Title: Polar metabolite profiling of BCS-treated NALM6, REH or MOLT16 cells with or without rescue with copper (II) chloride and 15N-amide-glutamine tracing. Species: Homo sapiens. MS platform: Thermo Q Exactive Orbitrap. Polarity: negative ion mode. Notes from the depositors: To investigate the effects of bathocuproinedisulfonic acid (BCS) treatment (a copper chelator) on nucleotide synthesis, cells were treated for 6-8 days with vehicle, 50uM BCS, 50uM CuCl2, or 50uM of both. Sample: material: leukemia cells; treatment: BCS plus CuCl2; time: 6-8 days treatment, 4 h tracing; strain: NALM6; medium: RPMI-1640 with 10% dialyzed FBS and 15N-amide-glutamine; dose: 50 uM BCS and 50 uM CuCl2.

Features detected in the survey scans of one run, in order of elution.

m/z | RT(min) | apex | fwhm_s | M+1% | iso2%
392.038 | 9.51 | 2.1e5 | 3 | - | -
550.062 | 9.51 | 2.0e5 | 13 | - | -
337.090 | 9.51 | 2.0e5 | 6 | - | -
390.018 | 9.51 | 2.0e5 | 4 | - | -
431.078 | 9.51 | 2.0e5 | 3 | - | -
274.057 | 9.51 | 1.9e5 | 13 | - | -
327.034 | 9.51 | 1.9e5 | 3 | - | -
295.067 | 9.51 | 1.8e5 | 3 | - | -
489.070 | 9.53 | 3.6e5 | 6 | - | -
112.990 | 9.59 | 2.2e6 | 6 | - | -
105.020 | 9.59 | 1.5e6 | 6 | - | -
321.047 | 9.59 | 1.5e6 | 20 | - | -
138.988 | 9.59 | 1.3e6 | 6 | - | -
229.977 | 9.59 | 1.2e6 | 5 | - | -
247.046 | 9.59 | 1.2e6 | 7 | - | -
339.057 | 9.59 | 1.1e6 | 20 | - | -
175.041 | 9.59 | 9.5e5 | 12 | - | -
170.011 | 9.59 | 8.2e5 | 6 | - | -
122.993 | 9.59 | 5.9e5 | 6 | - | -
317.033 | 9.59 | 5.4e5 | 16 | 23 | -
121.031 | 9.59 | 4.7e5 | 6 | - | -
88.004 | 9.59 | 3.5e5 | 6 | - | -
265.021 | 9.59 | 3.3e5 | 7 | - | -
128.000 | 9.59 | 3.3e5 | 6 | - | -
128.009 | 9.59 | 3.1e5 | 9 | - | -
131.000 | 9.59 | 2.9e5 | 6 | - | -
197.008 | 9.59 | 2.7e5 | 6 | - | -
319.079 | 9.59 | 2.7e5 | 18 | - | -
177.005 | 9.59 | 2.6e5 | 6 | - | -
116.037 | 9.59 | 2.3e5 | 6 | - | -
115.042 | 9.59 | 2.1e5 | 6 | - | -
110.993 | 9.59 | 1.9e5 | 6 | - | -
114.021 | 9.59 | 1.8e5 | 6 | - | -
198.991 | 9.61 | 1.7e6 | 6 | - | -
74.025 | 9.61 | 1.3e6 | 6 | - | -
212.076 | 9.61 | 1.0e6 | 6 | - | -
76.970 | 9.61 | 4.8e5 | 6 | - | -
98.025 | 9.61 | 3.5e5 | 6 | - | -
333.019 | 9.61 | 2.1e5 | 17 | - | -
350.048 | 9.61 | 1.9e5 | 3 | - | -
305.052 | 9.64 | 2.6e6 | 22 | - | -
329.113 | 9.64 | 2.1e6 | 9 | 14 | -
358.092 | 9.64 | 1.6e6 | 11 | 13 | 7
505.145 | 9.64 | 1.3e6 | 8 | 26 | 4
550.119 | 9.64 | 1.3e6 | 12 | - | -
344.060 | 9.64 | 1.1e6 | 9 | - | -
390.082 | 9.64 | 8.4e5 | 10 | - | -
315.082 | 9.64 | 6.0e5 | 8 | - | -
242.081 | 9.64 | 4.3e5 | 4 | - | -
568.130 | 9.64 | 4.2e5 | 12 | 11 | -
280.036 | 9.64 | 3.9e5 | 11 | - | -
351.094 | 9.64 | 3.3e5 | 16 | - | -
278.999 | 9.64 | 3.2e5 | 20 | - | -
242.177 | 9.64 | 3.1e5 | 16 | - | -
293.052 | 9.64 | 2.3e5 | 21 | - | -
228.065 | 9.64 | 2.2e5 | 11 | - | -
233.031 | 9.64 | 2.1e5 | 4 | - | -
393.069 | 9.64 | 1.9e5 | 4 | - | -
293.071 | 9.64 | 1.7e5 | 4 | - | -
453.089 | 9.64 | 1.7e5 | 4 | - | -
688.212 | 9.66 | 2.8e5 | 8 | 28 | -
364.991 | 9.69 | 2.9e6 | 4 | 19 | 13
229.987 | 9.69 | 2.7e6 | 3 | - | -
350.976 | 9.69 | 1.9e6 | 3 | - | -
276.988 | 9.69 | 1.2e6 | 3 | - | -
426.937 | 9.69 | 7.0e5 | 4 | 26 | -
275.980 | 9.69 | 6.8e5 | 3 | - | -
349.059 | 9.69 | 5.9e5 | 10 | - | -
274.001 | 9.69 | 5.9e5 | 3 | - | -
408.060 | 9.69 | 5.8e5 | 15 | 42 | -
260.993 | 9.69 | 5.6e5 | 4 | - | -
273.977 | 9.69 | 5.3e5 | 3 | - | -
578.032 | 9.69 | 5.0e5 | 3 | - | -
303.975 | 9.69 | 4.7e5 | 3 | - | -
390.049 | 9.69 | 4.5e5 | 20 | - | -
322.078 | 9.69 | 4.1e5 | 13 | - | -
362.994 | 9.69 | 3.2e5 | 13 | 34 | -
426.070 | 9.69 | 2.9e5 | 4 | 21 | -
231.990 | 9.69 | 2.8e5 | 6 | - | -
321.001 | 9.69 | 2.7e5 | 4 | - | -
580.066 | 9.69 | 2.4e5 | 10 | - | -
586.993 | 9.69 | 2.2e5 | 4 | - | -
523.076 | 9.69 | 1.8e5 | 4 | - | -
394.064 | 9.69 | 1.8e5 | 22 | - | -
384.079 | 9.69 | 1.7e5 | 7 | - | -
230.982 | 9.69 | 1.7e5 | 4 | - | -
393.049 | 9.70 | 2.2e6 | 25 | - | -
381.049 | 9.70 | 2.1e5 | 5 | - | -
323.062 | 9.71 | 2.1e6 | 23 | 16 | -
396.998 | 9.71 | 1.7e6 | 13 | 19 | 6
163.026 | 9.71 | 1.4e6 | 7 | - | -
175.036 | 9.71 | 1.3e6 | 7 | - | -
88.988 | 9.71 | 9.5e5 | 7 | - | -
130.024 | 9.71 | 9.2e5 | 7 | - | -
152.013 | 9.71 | 9.0e5 | 7 | - | -
573.031 | 9.71 | 7.8e5 | 16 | - | -
175.013 | 9.71 | 7.7e5 | 6 | - | -
155.000 | 9.71 | 7.2e5 | 6 | - | -
130.016 | 9.71 | 7.1e5 | 7 | - | -
154.016 | 9.71 | 5.3e5 | 6 | - | -
143.000 | 9.71 | 5.3e5 | 7 | - | -
193.025 | 9.71 | 5.2e5 | 7 | - | -
337.042 | 9.71 | 4.8e5 | 41 | 23 | -
133.016 | 9.71 | 4.7e5 | 7 | - | -
139.025 | 9.71 | 4.4e5 | 7 | - | -
405.068 | 9.71 | 3.3e5 | 21 | - | -
102.020 | 9.71 | 3.1e5 | 7 | - | -
219.176 | 9.71 | 2.9e5 | 7 | - | -
125.026 | 9.71 | 2.5e5 | 7 | - | -
115.078 | 9.71 | 2.3e5 | 7 | - | -
231.052 | 9.71 | 2.3e5 | 5 | - | -
410.047 | 9.71 | 2.2e5 | 6 | - | -
128.009 | 9.71 | 2.2e5 | 7 | - | -
338.074 | 9.71 | 2.2e5 | 9 | - | -
391.069 | 9.71 | 2.0e5 | 9 | - | -
109.042 | 9.71 | 1.9e5 | 7 | - | -
290.052 | 9.71 | 1.8e5 | 9 | - | -
383.065 | 9.71 | 1.8e5 | 7 | - | -
234.992 | 9.71 | 1.8e5 | 7 | - | -
309.019 | 9.73 | 2.3e6 | 13 | 14 | -
175.088 | 9.73 | 2.0e6 | 7 | - | -
212.076 | 9.73 | 1.2e6 | 7 | - | -
71.014 | 9.73 | 8.9e5 | 6 | - | -
161.011 | 9.73 | 8.3e5 | 7 | - | -
122.987 | 9.73 | 7.8e5 | 7 | - | -
80.965 | 9.73 | 7.7e5 | 7 | - | -
121.031 | 9.73 | 5.6e5 | 7 | - | -
262.018 | 9.73 | 5.3e5 | 8 | - | -
157.125 | 9.73 | 5.2e5 | 7 | - | -
136.042 | 9.73 | 4.7e5 | 7 | - | -
165.021 | 9.73 | 4.4e5 | 7 | - | -
134.049 | 9.73 | 3.8e5 | 7 | - | -
91.022 | 9.73 | 3.3e5 | 7 | - | -
208.047 | 9.73 | 3.1e5 | 7 | - | -
143.109 | 9.73 | 3.1e5 | 7 | - | -
353.009 | 9.73 | 3.0e5 | 13 | - | -
343.092 | 9.73 | 2.8e5 | 10 | - | -
551.123 | 9.73 | 2.7e5 | 10 | 30 | -
73.030 | 9.73 | 2.5e5 | 7 | - | -
183.014 | 9.73 | 2.3e5 | 7 | - | -
131.048 | 9.73 | 2.1e5 | 7 | - | -
251.042 | 9.75 | 1.8e5 | 16 | - | -
350.976 | 9.76 | 3.1e6 | 4 | - | -
570.998 | 9.76 | 2.7e6 | 3 | - | -
119.037 | 9.76 | 1.7e6 | 7 | - | -
110.993 | 9.76 | 1.2e6 | 6 | - | -
199.983 | 9.76 | 1.1e6 | 7 | - | -
396.971 | 9.76 | 9.9e5 | 4 | - | -
273.977 | 9.76 | 5.2e5 | 4 | - | -
106.997 | 9.76 | 3.9e5 | 7 | - | -
131.000 | 9.76 | 3.8e5 | 7 | - | -
197.008 | 9.76 | 3.3e5 | 7 | - | -
160.027 | 9.76 | 3.3e5 | 7 | - | -
394.987 | 9.76 | 3.1e5 | 9 | - | -
164.058 | 9.76 | 3.1e5 | 7 | - | -
302.052 | 9.76 | 2.9e5 | 21 | 27 | -
355.053 | 9.76 | 2.3e5 | 13 | - | -
218.068 | 9.76 | 2.0e5 | 6 | - | -
218.036 | 9.76 | 2.0e5 | 7 | - | -
322.050 | 9.76 | 2.0e5 | 12 | - | -
173.010 | 9.78 | 2.5e6 | 7 | - | -
148.035 | 9.78 | 6.2e5 | 7 | - | -
88.004 | 9.78 | 3.7e5 | 7 | - | -
126.021 | 9.78 | 3.5e5 | 7 | - | -
162.042 | 9.78 | 2.8e5 | 7 | - | -
169.016 | 9.78 | 2.8e5 | 7 | - | -
157.015 | 9.78 | 2.7e5 | 7 | - | -
245.031 | 9.78 | 2.4e5 | 21 | - | -
139.005 | 9.78 | 2.1e5 | 7 | - | -
86.025 | 9.78 | 2.1e5 | 7 | - | -
535.028 | 9.78 | 1.9e5 | 19 | - | -
98.967 | 9.78 | 1.8e5 | 7 | - | -
261.073 | 9.81 | 1.7e6 | 15 | 12 | -
349.042 | 9.81 | 9.3e5 | 27 | - | -
361.023 | 9.81 | 6.4e5 | 16 | 11 | -
366.068 | 9.81 | 5.7e5 | 28 | - | -
330.045 | 9.81 | 2.2e5 | 10 | - | -
262.057 | 9.81 | 2.0e5 | 21 | - | -
491.129 | 9.81 | 1.7e5 | 12 | - | -
460.078 | 9.86 | 2.0e5 | 4 | - | -
352.089 | 9.86 | 1.9e5 | 13 | - | -
381.982 | 9.86 | 1.7e5 | 21 | - | -
570.998 | 9.87 | 5.4e5 | 4 | - | -
259.985 | 9.87 | 5.1e5 | 3 | - | -
78.959 | 9.88 | 9.6e5 | 4 | - | -
686.122 | 9.88 | 8.8e5 | 11 | 27 | 17
168.044 | 9.88 | 5.9e5 | 6 | - | -
114.021 | 9.88 | 5.5e5 | 15 | - | -
339.960 | 9.88 | 5.3e5 | 10 | 17 | -
122.987 | 9.88 | 5.2e5 | 4 | - | -
300.049 | 9.88 | 5.2e5 | 12 | - | -
335.063 | 9.88 | 4.9e5 | 11 | - | -
88.041 | 9.88 | 4.8e5 | 9 | - | -
116.985 | 9.88 | 3.8e5 | 7 | - | -
219.176 | 9.88 | 3.2e5 | 7 | - | -
160.027 | 9.88 | 3.1e5 | 15 | - | -
294.083 | 9.88 | 3.1e5 | 20 | - | -
102.020 | 9.88 | 2.7e5 | 15 | - | -
301.046 | 9.88 | 2.6e5 | 11 | - | -
95.962 | 9.88 | 2.5e5 | 4 | - | -
86.025 | 9.88 | 2.5e5 | 26 | - | -
333.068 | 9.88 | 2.4e5 | 19 | - | -
197.058 | 9.88 | 2.4e5 | 7 | - | -
191.012 | 9.88 | 2.1e5 | 6 | - | -
81.046 | 9.88 | 1.7e5 | 7 | - | -
205.961 | 9.88 | 1.7e5 | 6 | - | -
174.014 | 9.88 | 1.7e5 | 7 | - | -
307.065 | 9.90 | 2.4e6 | 10 | - | -
320.063 | 9.90 | 1.5e6 | 11 | 15 | -
251.024 | 9.90 | 1.2e6 | 9 | 24 | -
525.037 | 9.90 | 6.0e5 | 9 | 22 | -
144.032 | 9.90 | 4.6e5 | 12 | - | -
261.062 | 9.90 | 4.2e5 | 19 | - | -
206.031 | 9.90 | 3.4e5 | 18 | - | -
162.042 | 9.90 | 3.2e5 | 20 | - | -
263.041 | 9.90 | 3.2e5 | 10 | - | -
185.113 | 9.90 | 2.5e5 | 23 | - | -
197.978 | 9.90 | 2.3e5 | 6 | - | -
377.043 | 9.90 | 2.3e5 | 21 | 29 | -
409.009 | 9.90 | 2.2e5 | 10 | - | -
129.057 | 9.90 | 1.9e5 | 7 | - | -
83.025 | 9.90 | 1.8e5 | 7 | - | -
199.171 | 9.90 | 1.7e5 | 7 | - | -
334.126 | 9.90 | 1.7e5 | 5 | - | -
114.058 | 9.90 | 1.7e5 | 9 | - | -
675.069 | 9.92 | 2.2e5 | 5 | - | -
76.970 | 9.93 | 5.7e5 | 7 | - | -
72.993 | 9.93 | 5.4e5 | 7 | - | -
199.992 | 9.93 | 2.3e5 | 7 | - | -
157.016 | 9.93 | 2.3e5 | 7 | - | -
88.988 | 9.95 | 1.1e6 | 28 | - | -
128.001 | 9.95 | 8.0e5 | 36 | - | -
126.021 | 9.98 | 4.7e5 | 15 | - | -
76.012 | 9.98 | 3.4e5 | 12 | - | -
106.997 | 9.98 | 3.3e5 | 26 | - | -
431.077 | 10.00 | 2.0e6 | 12 | - | -
291.084 | 10.00 | 8.2e5 | 8 | - | -
319.031 | 10.00 | 7.8e5 | 12 | 13 | -
89.025 | 10.00 | 2.9e6 | 13 | - | -
276.988 | 10.00 | 2.9e6 | 3 | - | -
373.039 | 10.00 | 2.6e6 | 4 | - | -
124.000 | 10.00 | 2.4e6 | 6 | - | -
122.993 | 10.00 | 2.2e6 | 6 | - | -
363.036 | 10.00 | 2.1e6 | 3 | 13 | -
381.048 | 10.00 | 2.0e6 | 3 | - | -
253.003 | 10.00 | 1.8e6 | 4 | - | -
255.234 | 10.00 | 1.8e6 | 3 | 24 | -
172.959 | 10.00 | 1.8e6 | 6 | - | -
199.983 | 10.00 | 1.6e6 | 16 | - | -
260.993 | 10.00 | 1.5e6 | 3 | - | -
359.043 | 10.00 | 1.5e6 | 3 | - | -
110.993 | 10.00 | 1.4e6 | 6 | - | -
283.265 | 10.00 | 1.3e6 | 3 | 22 | -
408.060 | 10.00 | 1.3e6 | 3 | - | -
182.011 | 10.00 | 1.2e6 | 23 | - | -
426.937 | 10.00 | 1.2e6 | 3 | - | -
347.039 | 10.00 | 1.1e6 | 3 | - | -
190.037 | 10.00 | 1.1e6 | 32 | - | -
550.119 | 10.00 | 1.0e6 | 3 | 10 | -
350.975 | 10.00 | 9.9e5 | 3 | - | -
113.026 | 10.00 | 9.8e5 | 12 | - | -
335.043 | 10.00 | 9.7e5 | 3 | - | -
124.009 | 10.00 | 9.6e5 | 6 | - | -
201.022 | 10.00 | 9.2e5 | 6 | - | -
174.018 | 10.00 | 9.2e5 | 12 | - | -
383.064 | 10.00 | 8.9e5 | 3 | - | -
426.070 | 10.00 | 8.1e5 | 3 | - | -
293.176 | 10.00 | 7.9e5 | 3 | 18 | -
392.052 | 10.00 | 7.8e5 | 3 | - | -
389.034 | 10.00 | 7.6e5 | 3 | - | -
390.049 | 10.00 | 6.9e5 | 3 | - | -
349.058 | 10.00 | 6.3e5 | 4 | - | -
374.054 | 10.00 | 6.0e5 | 3 | - | -
242.177 | 10.00 | 5.9e5 | 3 | - | -
392.065 | 10.00 | 5.8e5 | 3 | 15 | -
380.051 | 10.00 | 5.7e5 | 4 | - | -
374.086 | 10.00 | 5.6e5 | 6 | - | -
362.042 | 10.00 | 5.6e5 | 3 | - | -
272.089 | 10.00 | 5.5e5 | 3 | - | -
319.048 | 10.00 | 5.5e5 | 4 | - | -
382.080 | 10.00 | 5.4e5 | 13 | - | -
275.013 | 10.00 | 5.1e5 | 3 | - | -
136.042 | 10.00 | 4.8e5 | 15 | - | -
309.019 | 10.00 | 4.8e5 | 3 | - | -
364.070 | 10.00 | 4.3e5 | 8 | 23 | -
406.009 | 10.00 | 4.3e5 | 4 | - | -
362.054 | 10.00 | 4.2e5 | 3 | - | -
306.066 | 10.00 | 4.2e5 | 3 | - | -
259.057 | 10.00 | 4.2e5 | 13 | - | -
362.993 | 10.00 | 4.1e5 | 3 | - | -
247.046 | 10.00 | 4.0e5 | 3 | - | -
461.075 | 10.00 | 4.0e5 | 4 | - | -
302.052 | 10.00 | 3.9e5 | 3 | - | -
586.993 | 10.00 | 3.9e5 | 4 | - | -
335.016 | 10.00 | 3.8e5 | 3 | - | -
407.063 | 10.00 | 3.8e5 | 3 | - | -
397.043 | 10.00 | 3.8e5 | 4 | - | -
380.064 | 10.00 | 3.8e5 | 3 | - | -
358.047 | 10.00 | 3.7e5 | 4 | - | -
197.008 | 10.00 | 3.6e5 | 4 | - | -
276.073 | 10.00 | 3.6e5 | 3 | - | -
217.036 | 10.00 | 3.4e5 | 26 | - | -
98.025 | 10.00 | 3.3e5 | 20 | - | -
197.978 | 10.00 | 3.3e5 | 6 | - | -
477.070 | 10.00 | 3.2e5 | 6 | - | -
406.044 | 10.00 | 3.2e5 | 4 | - | -
168.014 | 10.00 | 3.2e5 | 15 | - | -
152.037 | 10.00 | 3.1e5 | 7 | - | -
308.069 | 10.00 | 3.1e5 | 3 | - | -
364.057 | 10.00 | 3.0e5 | 3 | - | -
523.076 | 10.00 | 3.0e5 | 3 | - | -
166.056 | 10.00 | 2.8e5 | 12 | - | -
495.081 | 10.00 | 2.8e5 | 3 | - | -
359.062 | 10.00 | 2.7e5 | 16 | - | -
389.053 | 10.00 | 2.7e5 | 4 | - | -
334.047 | 10.00 | 2.7e5 | 3 | - | -
232.047 | 10.00 | 2.5e5 | 13 | - | -
332.063 | 10.00 | 2.5e5 | 3 | - | -
216.033 | 10.00 | 2.4e5 | 6 | - | -
345.028 | 10.00 | 2.3e5 | 4 | - | -
327.034 | 10.00 | 2.3e5 | 4 | - | -
163.075 | 10.00 | 2.1e5 | 19 | - | -
248.078 | 10.00 | 2.1e5 | 10 | - | -
108.005 | 10.00 | 2.1e5 | 18 | - | -
185.988 | 10.00 | 2.1e5 | 10 | - | -
378.048 | 10.00 | 2.1e5 | 4 | - | -
538.087 | 10.00 | 2.1e5 | 3 | - | -
262.076 | 10.00 | 2.0e5 | 3 | - | -
96.009 | 10.00 | 2.0e5 | 19 | - | -
205.036 | 10.00 | 2.0e5 | 4 | - | -
568.130 | 10.00 | 2.0e5 | 13 | - | -
125.026 | 10.00 | 2.0e5 | 9 | - | -
301.047 | 10.00 | 1.8e5 | 4 | - | -
247.094 | 10.00 | 1.8e5 | 7 | - | -
259.047 | 10.00 | 1.8e5 | 6 | - | -
198.987 | 10.00 | 1.7e5 | 13 | - | -
155.037 | 10.00 | 1.7e5 | 12 | - | -
275.041 | 10.03 | 1.2e6 | 15 | 13 | -
274.057 | 10.03 | 6.2e5 | 15 | - | -
165.061 | 10.03 | 5.5e5 | 22 | - | -
213.003 | 10.03 | 4.1e5 | 26 | - | -
432.081 | 10.03 | 3.6e5 | 16 | - | -
199.026 | 10.03 | 3.0e5 | 18 | - | -
413.067 | 10.03 | 2.7e5 | 17 | - | -
119.000 | 10.03 | 2.1e5 | 19 | - | -
475.067 | 10.05 | 1.8e6 | 11 | 24 | -
199.171 | 10.05 | 2.1e5 | 9 | - | -
81.046 | 10.05 | 1.9e5 | 15 | - | -
391.089 | 10.05 | 1.8e5 | 6 | - | -
339.049 | 10.08 | 5.9e5 | 10 | 13 | -
112.990 | 10.08 | 5.6e5 | 9 | - | -
189.053 | 10.08 | 3.6e5 | 25 | - | -
387.068 | 10.08 | 3.1e5 | 19 | - | -
249.062 | 10.08 | 3.0e5 | 13 | - | -
134.049 | 10.08 | 2.3e5 | 9 | - | -
294.994 | 10.08 | 2.2e5 | 11 | - | -
129.032 | 10.08 | 1.8e5 | 9 | - | -
458.041 | 10.08 | 1.7e5 | 13 | - | -
289.021 | 10.09 | 3.1e5 | 15 | 25 | -
267.073 | 10.10 | 3.0e5 | 13 | - | -
324.026 | 10.10 | 2.9e5 | 10 | - | -
190.950 | 10.10 | 2.3e5 | 10 | - | -
348.050 | 10.10 | 2.1e5 | 11 | - | -
141.021 | 10.10 | 2.0e5 | 7 | - | -
346.057 | 10.10 | 1.8e5 | 15 | - | -
128.982 | 10.10 | 1.7e5 | 6 | - | -
428.017 | 10.12 | 2.0e6 | 16 | - | -
71.014 | 10.12 | 1.4e6 | 13 | - | -
259.985 | 10.12 | 1.2e6 | 3 | - | -
314.042 | 10.12 | 8.4e5 | 11 | 7 | -
73.030 | 10.12 | 3.3e5 | 7 | - | -
395.028 | 10.12 | 3.3e5 | 13 | - | -
177.005 | 10.12 | 3.2e5 | 31 | - | -
175.087 | 10.12 | 2.7e5 | 7 | - | -
219.176 | 10.12 | 2.0e5 | 10 | - | -
83.014 | 10.15 | 2.4e6 | 7 | - | -
426.023 | 10.15 | 1.9e6 | 17 | - | -
189.005 | 10.15 | 2.0e5 | 9 | - | -
229.036 | 10.15 | 2.0e5 | 13 | - | -
174.965 | 10.15 | 1.7e5 | 7 | - | -
429.020 | 10.17 | 2.7e5 | 17 | - | -
138.988 | 10.17 | 1.9e6 | 6 | - | -
586.993 | 10.17 | 1.3e6 | 3 | 21 | -
364.991 | 10.17 | 1.2e6 | 3 | - | -
229.987 | 10.17 | 1.1e6 | 4 | - | -
350.976 | 10.17 | 8.3e5 | 3 | - | -
147.025 | 10.17 | 5.3e5 | 9 | - | -
605.004 | 10.17 | 4.5e5 | 3 | - | -
481.040 | 10.17 | 3.8e5 | 10 | 39 | -
353.054 | 10.17 | 2.9e5 | 3 | - | -
260.993 | 10.17 | 2.4e5 | 7 | - | -
303.032 | 10.19 | 1.5e6 | 13 | 23 | -
218.031 | 10.20 | 1.6e6 | 35 | - | -
302.534 | 10.20 | 1.5e6 | 12 | - | -
339.058 | 10.20 | 6.4e5 | 19 | - | -
121.031 | 10.20 | 5.6e5 | 348 | - | -
615.136 | 10.20 | 3.4e5 | 11 | - | -
566.114 | 10.20 | 3.3e5 | 24 | - | -
457.057 | 10.20 | 2.2e5 | 19 | - | -
129.031 | 10.20 | 2.2e5 | 6 | - | -
